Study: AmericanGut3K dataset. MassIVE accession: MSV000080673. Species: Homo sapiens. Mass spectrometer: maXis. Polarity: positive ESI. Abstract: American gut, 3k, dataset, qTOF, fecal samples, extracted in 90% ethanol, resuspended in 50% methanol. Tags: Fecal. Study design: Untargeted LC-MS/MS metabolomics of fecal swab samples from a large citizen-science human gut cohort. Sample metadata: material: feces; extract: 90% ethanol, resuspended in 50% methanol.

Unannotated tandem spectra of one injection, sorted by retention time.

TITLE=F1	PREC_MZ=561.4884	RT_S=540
peak,Peak m/z,height
1,81.0285,11
2,81.0694,8
3,99.0826,7
4,117.0895,18
5,165.0895,7
6,179.1394,7
7,273.1906,7
8,281.2998,8
9,282.2802,75
10,299.3153,13
11,307.2643,8
12,309.3258,9
13,310.3109,64
14,327.3401,9
15,523.4424,7
16,559.3779,35
17,559.4713,100
18,561.4832,66

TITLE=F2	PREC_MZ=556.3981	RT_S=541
peak,Peak m/z,height
1,81.0308,32
2,117.0913,100
3,133.0875,21
4,159.1425,23
5,165.0895,38
6,175.1333,28
7,186.1219,40
8,189.1636,19
9,204.1523,22
10,215.1464,29
11,227.2009,28
12,233.1759,58
13,234.1810,22
14,244.1672,38
15,255.1580,20
16,291.2363,19
17,331.2256,19
18,554.4175,30

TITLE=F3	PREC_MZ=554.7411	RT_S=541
peak,Peak m/z,height
1,81.0309,34
2,111.1182,16
3,117.0897,58
4,144.1047,16
5,157.1191,19
6,175.1322,100
7,186.1221,18
8,186.1622,14
9,215.1441,70
10,227.1954,20
11,233.1737,38
12,244.1676,20
13,273.1862,52
14,279.2320,17
15,291.2209,27
16,407.2891,19
17,436.8228,16
18,552.5258,16

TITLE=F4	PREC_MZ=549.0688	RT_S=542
peak,Peak m/z,height
1,77.0604,10
2,101.0922,13
3,115.0763,11
4,117.0906,100
5,166.1277,19
6,175.1323,42
7,176.1378,23
8,199.1675,7
9,204.1584,9
10,233.1767,33
11,251.1893,8
12,268.1607,6
13,282.2817,9
14,291.2040,9
15,292.2155,13
16,349.2565,6
17,547.3464,7
18,547.5156,8

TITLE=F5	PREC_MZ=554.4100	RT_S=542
peak,Peak m/z,height
1,81.0288,20
2,115.0753,17
3,117.0901,100
4,118.0919,23
5,123.1161,16
6,133.0817,14
7,146.1107,16
8,157.1215,15
9,175.1337,19
10,186.1232,26
11,215.1497,27
12,227.2055,13
13,233.1747,28
14,251.1822,12
15,261.1797,16
16,282.2775,16
17,429.2961,18
18,545.3617,13

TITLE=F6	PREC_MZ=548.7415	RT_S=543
peak,Peak m/z,height
1,99.0779,18
2,101.0037,12
3,108.0877,17
4,115.0738,18
5,117.0895,100
6,133.1066,10
7,137.1033,15
8,137.1355,10
9,153.1261,12
10,163.1514,10
11,166.1297,10
12,175.1321,62
13,204.1514,9
14,233.1779,38
15,234.1737,12
16,265.1650,9
17,291.2148,16
18,349.2516,12

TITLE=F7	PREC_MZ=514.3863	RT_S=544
peak,Peak m/z,height
1,87.0434,9
2,95.0467,7
3,98.9854,19
4,120.0761,9
5,132.0447,7
6,158.9493,9
7,171.1399,8
8,173.1572,8
9,179.1034,7
10,195.1234,7
11,258.1507,7
12,260.2667,7
13,347.1423,10
14,396.2704,8
15,463.3511,7
16,511.4184,8
17,512.4195,11
18,514.3840,100

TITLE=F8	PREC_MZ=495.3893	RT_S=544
peak,Peak m/z,height
1,81.0712,6
2,87.0489,9
3,88.0747,7
4,98.9841,100
5,101.0991,8
6,116.9929,15
7,132.1001,12
8,267.1761,19
9,269.1770,10
10,315.2856,7
11,435.3604,14
12,436.3657,13
13,453.3377,12
14,455.3658,7
15,457.3981,9
16,492.4360,8
17,493.3924,9
18,493.5645,6

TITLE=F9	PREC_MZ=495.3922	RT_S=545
peak,Peak m/z,height
1,87.0409,6
2,89.0557,5
3,98.9836,100
4,100.9869,10
5,153.0015,5
6,173.0183,4
7,232.1353,8
8,252.2672,5
9,267.1744,33
10,269.2980,7
11,284.8131,6
12,433.3502,7
13,434.4477,4
14,435.3626,26
15,436.3623,8
16,457.3379,7
17,482.3966,4
18,493.3545,7

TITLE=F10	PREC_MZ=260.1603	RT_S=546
peak,Peak m/z,height
1,145.0891,20
2,146.0625,15
3,160.1016,15
4,162.0560,16
5,164.1009,24
6,175.0643,90
7,176.0686,41
8,188.0735,100
9,198.1073,16
10,202.0849,21
11,203.0713,24
12,206.0608,25
13,245.1716,21

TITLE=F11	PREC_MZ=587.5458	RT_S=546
peak,Peak m/z,height
1,87.0429,12
2,116.0795,6
3,117.0876,7
4,175.1420,8
5,186.1305,10
6,209.2238,6
7,229.2097,8
8,244.1672,8
9,248.9168,6
10,476.2842,6
11,531.2642,6
12,558.0440,8
13,576.4050,6
14,584.4056,8
15,585.4236,9
16,585.4665,39
17,585.9991,8
18,587.5436,100

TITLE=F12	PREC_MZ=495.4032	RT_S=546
peak,Peak m/z,height
1,87.0468,18
2,98.9831,100
3,107.0853,5
4,116.9895,7
5,117.0887,6
6,119.0856,5
7,121.0121,5
8,177.1177,6
9,183.0986,5
10,187.1497,5
11,267.1789,22
12,268.1715,10
13,269.1678,5
14,314.3361,5
15,435.3611,38
16,436.3612,7
17,457.3438,9
18,493.5644,5
